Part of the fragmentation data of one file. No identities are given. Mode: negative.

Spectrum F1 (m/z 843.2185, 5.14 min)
654.7021 999
423.7938 893
400.0777 892
126.9925 950
89.9630 821
70.8954 773

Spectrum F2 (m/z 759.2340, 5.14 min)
401.8364 751
396.8053 999
213.8219 782
93.3120 824

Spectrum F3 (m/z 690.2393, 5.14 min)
312.9173 175
311.0653 185
283.3010 174
266.0880 152
161.0248 999
133.0291 355
118.1217 150

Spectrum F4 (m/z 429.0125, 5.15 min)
429.0125 375
411.0000 26
385.0236 34
267.0714 76
221.9624 100
161.0242 20
137.0242 55
116.9282 999
115.9205 76
99.9256 106

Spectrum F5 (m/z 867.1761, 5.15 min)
224.8539 251
216.4760 999
184.2909 241
157.1296 276
98.9697 287
91.8177 262
70.4565 273

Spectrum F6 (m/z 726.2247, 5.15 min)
717.1055 754
522.2452 804
392.1885 707
94.9707 615
93.9025 632
83.9901 675
82.9117 695
71.8830 999

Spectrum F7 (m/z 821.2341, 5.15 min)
251.3964 859
232.9783 807
224.6845 999
179.4025 819
152.0327 784
74.3580 959

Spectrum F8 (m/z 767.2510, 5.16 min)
611.4095 759
270.6854 798
221.3363 721
213.3475 941
116.0436 999
86.2197 777
83.4063 656
74.1853 774
67.9566 863

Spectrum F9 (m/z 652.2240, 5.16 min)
307.8283 309
217.1591 999
161.0243 557
160.0158 334
131.9001 325
112.8591 306

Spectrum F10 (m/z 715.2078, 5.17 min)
431.7065 242
406.3018 250
303.8372 260
215.8551 999
215.8299 498
90.9034 282

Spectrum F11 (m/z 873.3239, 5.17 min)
827.9251 342
742.5054 328
524.3945 331
398.7897 393
290.2993 334
249.2147 321
216.8187 999
216.7933 525
93.0214 310
91.0111 304

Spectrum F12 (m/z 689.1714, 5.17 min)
423.3469 280
280.3994 224
216.4230 999
176.5387 224
172.8538 270
107.3123 210
82.4813 253
71.4511 278
70.8637 234
64.7520 240

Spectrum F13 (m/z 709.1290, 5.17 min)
215.9815 999
204.0360 162
127.9489 150
72.9097 161
68.0637 176

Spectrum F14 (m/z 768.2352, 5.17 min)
622.6351 330
549.6541 360
293.7336 329
261.0440 314
217.7896 999

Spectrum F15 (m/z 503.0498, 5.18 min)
341.0841 61
193.0503 114
179.0713 67
179.0350 128
135.0450 111
134.0373 61
116.9284 999
115.9205 61
99.9257 107
59.0138 59

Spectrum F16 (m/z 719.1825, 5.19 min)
627.0458 960
516.5784 861
153.1991 854
133.0219 782
76.9058 980
59.0633 999

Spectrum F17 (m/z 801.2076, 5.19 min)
693.0433 999
614.9995 952
513.4434 977
431.2416 995
336.9805 964
150.8880 829
67.9182 920

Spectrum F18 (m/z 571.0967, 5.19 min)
218.5366 11
96.9600 999
79.9573 21

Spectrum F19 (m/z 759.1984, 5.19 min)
689.5453 222
677.3840 199
561.2094 212
463.8534 203
215.8960 999

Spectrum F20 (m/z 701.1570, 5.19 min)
269.7370 944
255.1273 986
209.0835 972
67.0020 999
57.0107 855

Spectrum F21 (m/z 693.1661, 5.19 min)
245.3522 246
216.3083 999
107.1120 233
61.0946 223

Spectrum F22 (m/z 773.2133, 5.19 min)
401.4710 999
216.5188 992
108.3631 953
81.5968 818
76.4683 966
62.9388 822
61.4308 826

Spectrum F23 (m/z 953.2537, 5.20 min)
765.5986 676
729.6290 729
366.1214 766
314.0136 660
224.7735 999

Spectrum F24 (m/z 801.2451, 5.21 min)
694.2806 178
296.3793 160
215.8705 999
155.4194 156
110.0332 151
80.4260 160
72.1392 143
62.5794 154
60.7690 182

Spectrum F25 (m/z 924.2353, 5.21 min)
233.8059 337
216.7768 999
126.7384 314
75.5111 289
74.9295 255

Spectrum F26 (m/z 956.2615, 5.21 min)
427.9946 786
284.6210 702
265.5667 824
224.7130 999
183.1388 830
134.2677 740
123.4926 688
93.0891 849

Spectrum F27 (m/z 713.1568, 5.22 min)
379.1222 994
123.8737 850
112.1432 999
59.0215 904

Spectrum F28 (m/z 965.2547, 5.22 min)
463.1864 268
215.9902 999
137.5893 201
134.6294 181
97.1655 211

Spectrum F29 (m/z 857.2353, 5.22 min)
651.4204 345
492.6578 343
372.3100 347
312.9169 452
217.8257 999
95.1150 303

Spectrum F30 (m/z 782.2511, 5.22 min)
517.4964 213
416.2888 187
366.7361 215
228.2448 183
216.0028 999
169.1933 210
147.8141 201

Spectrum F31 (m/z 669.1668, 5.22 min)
215.9423 999
145.7868 195
119.3601 203
113.5842 219
109.4163 210
96.2350 219
80.2544 180

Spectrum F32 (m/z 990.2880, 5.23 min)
631.2007 219
473.3330 181
303.8395 249
215.9565 999
158.0644 153
109.0594 147

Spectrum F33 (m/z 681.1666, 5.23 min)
410.6696 361
344.8826 382
303.8475 344
165.0404 999
117.0712 359
105.1367 335

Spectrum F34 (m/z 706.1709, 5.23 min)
532.9643 999
531.2674 860
465.0353 752
414.0570 862
335.2286 897

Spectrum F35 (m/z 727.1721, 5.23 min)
230.6393 157
215.8788 999
191.0563 186
156.4026 139
135.4393 190
68.4189 174
59.9606 175
54.7581 157
52.3007 149

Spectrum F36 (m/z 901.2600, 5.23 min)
441.1136 546
303.8239 999
197.0528 533
128.8276 538

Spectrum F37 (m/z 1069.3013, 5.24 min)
1066.4672 846
618.1336 842
598.9717 824
558.1310 999
480.6796 741

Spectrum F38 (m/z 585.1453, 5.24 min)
231.1048 391
191.0559 999
128.9295 310
115.0401 873
59.0140 976

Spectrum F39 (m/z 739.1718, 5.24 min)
215.8374 999
191.0564 184
153.1077 162
53.0510 162

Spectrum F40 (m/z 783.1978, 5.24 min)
649.7614 209
215.8945 999
198.4627 169
137.7158 188
129.3551 178
82.7420 164
68.3465 178

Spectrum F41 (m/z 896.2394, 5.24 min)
836.6864 314
418.9199 304
365.6572 300
216.2679 999
216.2426 655
180.0119 444
146.0237 459
135.0447 282
83.9724 290
80.0857 270

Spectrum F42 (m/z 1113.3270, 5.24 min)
418.4180 315
216.2654 999
168.8315 193
118.9768 201

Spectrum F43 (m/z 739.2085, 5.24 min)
665.7440 225
639.2406 279
361.9466 246
215.8830 420
215.8569 999
191.0561 464
76.1088 263
65.9468 188

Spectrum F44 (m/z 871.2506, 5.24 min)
309.1759 909
297.9430 999
248.8309 809
118.1496 833
107.0231 844

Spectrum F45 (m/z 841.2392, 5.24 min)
322.8066 915
289.8092 999
230.9871 852
121.9756 903
99.1008 754

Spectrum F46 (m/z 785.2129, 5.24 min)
248.6451 935
205.8296 999
145.3116 820
136.3499 829
122.3466 833
75.5125 859
71.4086 828
60.9128 883

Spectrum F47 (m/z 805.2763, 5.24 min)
409.2651 913
283.4289 807
88.8350 914
78.8061 837
69.8746 999

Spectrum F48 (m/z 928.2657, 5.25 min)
765.9772 213
658.2004 251
522.4235 170
294.2323 195
215.8854 999
186.2250 167
125.9227 184
112.9621 161
68.9765 155

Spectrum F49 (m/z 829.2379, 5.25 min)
543.9382 999
199.9271 866
137.9322 963
92.9215 779

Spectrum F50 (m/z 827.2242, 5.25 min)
656.9261 350
617.5773 325
267.8293 317
251.1663 337
216.7877 999

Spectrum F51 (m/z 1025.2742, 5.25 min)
951.5013 333
737.9239 272
339.9962 246
215.9656 554
215.9396 999
198.9881 249

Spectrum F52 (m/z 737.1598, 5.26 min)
503.0923 226
347.2888 230
303.8494 285
96.9598 999

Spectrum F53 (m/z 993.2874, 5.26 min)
708.6425 185
697.0780 208
493.6879 220
303.9661 190
216.0942 999
69.0627 173

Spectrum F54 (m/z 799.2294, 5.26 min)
216.7332 451
216.7111 999
181.7026 254
176.3133 275
143.0435 263
79.8556 276
77.2875 344
75.3793 249
68.5652 227
57.6345 312

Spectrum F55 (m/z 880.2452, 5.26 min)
328.7518 211
303.8320 212
216.0449 999
128.8777 219
122.9239 217

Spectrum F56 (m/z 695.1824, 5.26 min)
503.8419 225
374.3955 195
216.0883 999
204.8943 210
96.0367 217
50.0730 193

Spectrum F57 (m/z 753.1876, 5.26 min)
692.1416 188
332.5089 168
274.3616 190
254.9552 184
215.9956 999
131.4902 183
97.4842 166
95.7065 196
95.2819 212

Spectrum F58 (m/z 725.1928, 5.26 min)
342.8769 788
296.2793 999
221.0746 770
100.0429 697

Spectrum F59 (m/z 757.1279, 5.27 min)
666.9233 209
278.8204 242
216.0949 999
133.8210 185

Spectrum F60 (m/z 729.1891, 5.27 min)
685.6008 273
626.6462 285
473.2958 259
334.0984 264
216.8186 999
216.7930 473

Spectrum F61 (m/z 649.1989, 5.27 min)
444.4653 626
398.9882 664
303.8338 999
220.1808 591
193.0489 821
50.9724 569

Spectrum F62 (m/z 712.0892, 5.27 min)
547.5177 952
533.0909 999
431.0795 956
392.8657 985

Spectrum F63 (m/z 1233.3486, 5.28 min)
995.1497 206
818.9687 212
470.0497 210
216.0891 999

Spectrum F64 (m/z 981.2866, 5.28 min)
240.5657 221
222.6585 194
215.8932 999
195.4618 177
162.4066 182
153.6176 192
122.9079 206
117.6148 196
87.5271 187
70.6264 185

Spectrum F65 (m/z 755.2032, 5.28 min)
706.7607 323
528.2801 366
525.9464 336
370.2055 330
314.9069 289
313.2906 291
303.8533 365
215.9148 767
215.8898 999
141.8375 292

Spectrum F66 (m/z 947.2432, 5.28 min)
593.1469 230
403.1645 270
243.2083 227
216.0785 999
216.0543 483
209.8194 239
183.8091 239
130.8780 244
87.0467 237

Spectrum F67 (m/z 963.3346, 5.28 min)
890.0439 620
598.2374 543
548.6211 645
452.5441 544
284.1196 576
220.2210 695
220.1991 999
211.9603 553
87.0818 630

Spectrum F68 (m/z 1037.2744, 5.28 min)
580.4627 341
538.2791 348
411.4436 329
371.6946 330
275.1448 296
215.8185 908
215.7931 999

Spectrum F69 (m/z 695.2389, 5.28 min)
517.8633 330
276.1462 370
231.2764 292
216.2593 587
216.2341 999

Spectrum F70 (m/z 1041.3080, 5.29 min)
612.6016 344
532.9323 283
475.2257 271
446.1245 312
216.8543 999

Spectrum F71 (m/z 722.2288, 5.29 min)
709.2975 278
560.2004 799
509.2328 277
365.4210 274
217.1806 301
217.1588 713
190.0877 308
161.0235 999
133.0292 610
113.0236 331

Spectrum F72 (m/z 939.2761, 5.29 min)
412.1273 202
369.1735 200
215.8721 999
158.8377 145
67.9018 175

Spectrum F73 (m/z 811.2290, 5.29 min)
619.2822 867
578.8942 999
457.8921 930
62.9663 907
59.0287 743

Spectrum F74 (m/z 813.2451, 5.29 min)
355.5223 319
326.1303 284
216.7583 999
188.5364 314
119.6293 303
97.6759 315
71.4182 268

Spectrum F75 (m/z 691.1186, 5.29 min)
551.3293 260
545.1431 280
218.1568 966
154.8369 241
102.9290 278
96.9597 999

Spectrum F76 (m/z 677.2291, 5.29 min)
601.0744 432
323.1334 746
191.0543 999
182.1773 443
140.9087 517

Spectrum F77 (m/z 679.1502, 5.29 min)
350.2746 202
298.7192 222
216.4752 999
94.0318 227
90.2915 182
86.2653 195
79.1521 183
52.1666 208

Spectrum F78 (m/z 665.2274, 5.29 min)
543.2559 999
525.7049 890
126.0343 938
97.9717 760

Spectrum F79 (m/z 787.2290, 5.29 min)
303.8248 999
239.0997 820
194.0144 656
67.0465 686

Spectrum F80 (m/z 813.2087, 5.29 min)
215.9407 999
187.1395 155
149.2864 179
144.4264 182
123.8245 169
102.4951 187
70.9278 201

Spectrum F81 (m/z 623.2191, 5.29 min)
459.4852 191
328.3791 219
216.1299 999
189.0526 179

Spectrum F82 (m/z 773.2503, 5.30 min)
658.9106 999
475.3028 918
310.3655 802
280.9856 872
224.0373 848
142.0661 830

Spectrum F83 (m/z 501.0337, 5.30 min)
501.0347 87
457.0464 42
244.9757 49
179.0346 42
159.0297 57
135.0452 38
117.9285 33
116.9284 999
115.9206 236
99.9257 214

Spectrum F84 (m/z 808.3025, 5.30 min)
492.7867 166
304.7427 160
215.8671 999
180.4125 163
112.2869 168
111.7042 150
102.7551 145
85.5319 150
77.3638 150

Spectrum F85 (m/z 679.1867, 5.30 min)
491.6942 259
342.8564 246
311.8777 259
216.1687 999
216.1443 460

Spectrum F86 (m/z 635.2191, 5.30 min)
217.7691 999
217.7448 771
163.1830 394
150.8250 424
135.0447 446

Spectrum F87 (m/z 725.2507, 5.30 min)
303.8405 206
216.1024 999
208.3946 194
179.6732 218
135.5819 172
134.7452 167
104.1803 222
77.2908 194
60.4486 183
59.0349 249

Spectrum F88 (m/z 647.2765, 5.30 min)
342.3128 262
216.7071 999
125.0982 250
114.8490 278

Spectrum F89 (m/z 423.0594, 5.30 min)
361.0592 406
244.9755 76
226.9654 76
142.9440 22
116.9286 171
115.9207 999
100.9336 85
99.9258 162
71.0138 42
59.0138 53

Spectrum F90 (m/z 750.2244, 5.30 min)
493.3663 234
381.5532 201
350.7982 225
339.8199 218
273.6647 220
215.7398 999
187.3096 199
185.5905 163
81.6354 174

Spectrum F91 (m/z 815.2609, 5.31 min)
555.0892 185
306.7372 207
216.0393 999
155.9993 183
57.0005 194

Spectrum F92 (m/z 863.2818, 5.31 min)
273.9149 207
215.9215 999
185.1392 211
184.8468 227
145.0503 195
142.9333 209
80.9288 176
73.0401 212

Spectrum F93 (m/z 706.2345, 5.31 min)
436.9351 331
403.3904 334
216.2011 999
216.1768 619

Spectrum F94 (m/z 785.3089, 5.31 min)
386.7259 230
343.1343 241
216.5359 999
105.3857 264
89.4341 236
85.7735 205
66.2107 275
59.0229 214
56.2973 230

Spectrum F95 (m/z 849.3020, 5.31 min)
690.7545 999
632.9118 943
617.8460 810
138.9705 782
105.0440 821

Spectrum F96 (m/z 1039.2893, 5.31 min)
595.2638 201
271.0648 150
240.8599 157
215.8076 999

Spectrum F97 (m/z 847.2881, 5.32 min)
216.6267 999
202.3555 208
176.4754 218
160.6408 206
74.3716 215
70.8256 244
62.9566 232

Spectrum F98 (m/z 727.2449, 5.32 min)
397.6257 215
342.6737 212
281.6530 189
279.4328 204
223.7576 230
216.3715 999
158.7045 195
107.1993 199
68.5835 194
55.0778 189

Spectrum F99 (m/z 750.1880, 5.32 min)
520.4694 573
519.7675 581
216.4583 832
216.4346 999
166.4310 518
71.8159 525
55.5084 512

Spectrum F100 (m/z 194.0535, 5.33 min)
194.0495 51
179.0309 93
151.0399 49
150.0646 58
136.0531 114
135.0405 999
134.0371 316
118.0375 82
90.0426 47
59.0139 47
